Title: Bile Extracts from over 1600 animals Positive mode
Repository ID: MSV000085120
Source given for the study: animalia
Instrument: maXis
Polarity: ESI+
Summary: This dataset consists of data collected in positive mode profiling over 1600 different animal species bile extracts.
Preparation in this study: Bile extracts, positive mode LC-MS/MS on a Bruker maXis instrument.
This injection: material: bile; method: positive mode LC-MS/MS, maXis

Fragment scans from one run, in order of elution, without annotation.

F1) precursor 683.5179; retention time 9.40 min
153.0544[2],191.0668[2],195.1040[2],257.1745[2],301.1967[2],305.2413[2],319.2181[4],339.2902[2],345.1602[2],345.2395[6],346.2422[3],349.2344[2],367.3122[2],371.2237[3],373.2734[2],401.2328[2],401.2771[3],403.2688[2],425.2970[2],547.4140[3],561.4424[3],619.5067[2],679.4911[2],679.5339[2],680.5339[7],681.4747[6],681.5137[6],683.5208[100]

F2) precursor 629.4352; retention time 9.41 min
265.1756[4],299.1967[4],317.2003[5],319.2006[6],319.2276[5],375.2471[5],561.3411[7],561.4460[100],562.4484[29],563.4565[5],627.4555[4]

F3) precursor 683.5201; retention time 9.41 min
195.0965[2],277.1463[3],283.2218[2],319.2172[3],339.2467[2],345.2364[15],346.2436[5],347.2546[2],349.2325[2],365.3038[3],373.2828[3],375.2362[3],377.2547[3],401.1910[3],401.2633[10],402.2626[4],403.2667[3],459.3127[2],461.2719[2],547.4347[3],561.4434[2],612.4581[2],617.4772[2],680.5486[4],681.3923[2],681.4572[3],681.5293[3],683.5215[100]

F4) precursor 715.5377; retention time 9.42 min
184.0740[1],199.0888[1],207.0684[1],375.2307[1],377.2661[4],379.2704[1],433.2500[2],433.2884[4],461.2506[1],485.2888[1],491.3093[1],561.4169[4],562.4225[1],587.4521[3],588.4772[2],615.4431[2],645.4927[2],646.4681[2],647.5173[2],661.5050[1],685.4614[1],685.5353[2],686.5204[2],712.4861[2],712.5582[2],713.4046[2],713.5137[9],715.5435[100]

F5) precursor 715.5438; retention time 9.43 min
184.0746[2],193.0415[1],211.0447[1],223.1312[2],225.1122[1],340.2987[1],363.2250[1],375.2503[1],377.2651[10],379.2751[1],431.2774[1],433.2105[1],433.2877[4],434.2657[1],461.2731[2],490.3293[1],561.4105[3],562.4099[2],587.4642[4],588.4661[2],615.4542[1],645.5121[2],685.5442[2],712.4582[1],713.3570[1],713.4221[1],713.5063[5],715.5452[100]

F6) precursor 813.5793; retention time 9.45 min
109.0978[8],149.1352[5],184.0712[34],251.1633[5],291.1825[9],293.2071[8],317.2192[5],319.2072[6],323.1747[6],349.2339[12],351.2112[5],505.3179[6],517.3492[5],557.3596[7],559.3691[12],559.4201[14],585.4545[9],586.4498[8],587.4719[7],611.4579[7],809.5392[9],809.6027[6],810.5115[6],810.5685[7],811.4711[12],811.5641[33],811.6856[5],813.5845[100]

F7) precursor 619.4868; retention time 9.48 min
153.0550[16],195.0995[12],205.9728[12],209.1133[82],263.1614[18],349.2393[13],351.9531[15],352.9286[15],363.2455[100],364.2149[14],364.2548[24],393.9718[25],413.9722[21],415.9765[20],455.9868[14],475.9809[23],477.9772[37],539.9195[15],540.0038[80],549.4560[55],550.4544[18],551.4719[13],558.0092[31],561.4365[22],616.4971[25],617.4199[17],617.4683[29],619.4919[80]

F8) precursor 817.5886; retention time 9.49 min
123.1152[7],184.0771[12],226.9489[6],285.2239[6],291.1975[7],298.1370[5],349.2404[7],523.4730[6],559.4278[7],561.3326[6],561.3804[6],563.3550[7],587.4646[7],669.4903[5],683.5364[6],713.5266[6],714.5325[5],729.5038[6],813.4647[7],813.5806[26],813.6677[9],814.5149[10],814.5932[33],814.6580[21],815.4344[6],815.5965[100],815.6599[29],817.5833[89]

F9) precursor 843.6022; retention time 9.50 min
205.0943[5],281.1292[6],291.1903[7],321.2292[6],349.2183[7],489.3161[5],559.3987[7],585.3988[6],585.4548[7],587.4693[10],589.3600[5],613.4412[7],613.4832[6],615.4618[7],617.4641[6],643.4574[6],801.6041[5],839.5636[7],839.6068[17],839.6688[18],840.4718[7],840.5623[17],840.6038[18],840.6799[30],841.4605[7],841.6047[53],841.6904[54],843.6092[100]

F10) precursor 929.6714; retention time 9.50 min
158.9516[6],226.9500[31],279.1487[6],367.2376[6],382.2671[6],405.2502[6],409.2570[6],623.3964[5],631.4167[7],631.4517[6],659.5107[5],660.4816[6],673.3999[6],673.4542[5],701.4777[6],759.5538[5],828.6179[5],853.5871[5],925.5569[7],925.6696[18],925.7462[7],926.5301[5],926.6120[19],926.6789[17],927.4495[8],927.5469[13],927.6560[69],929.6694[100]

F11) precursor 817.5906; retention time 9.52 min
158.9565[9],184.0744[17],226.9550[8],291.1859[10],293.2057[6],295.1532[6],337.2396[7],349.2332[14],363.2570[6],407.2716[7],505.3394[7],560.4335[8],561.3698[11],565.3869[6],587.4185[8],587.4797[6],589.3607[8],589.3922[7],613.4725[7],683.4293[6],813.4814[6],813.5989[27],814.5952[32],814.6603[23],815.4711[13],815.5894[98],815.6609[45],817.5886[100]

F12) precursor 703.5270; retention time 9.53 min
155.0314[8],157.0627[8],197.0748[17],265.1775[20],277.1797[9],313.2663[16],327.2967[8],377.2400[10],378.2623[9],379.2322[8],419.2655[11],447.2826[23],461.3196[9],475.2803[20],521.4595[12],549.3878[10],549.4561[11],550.4177[10],559.4188[11],574.4225[10],576.4630[11],632.4991[8],633.4694[22],633.5092[33],673.4711[8],700.4700[9],700.5135[16],701.4998[100]
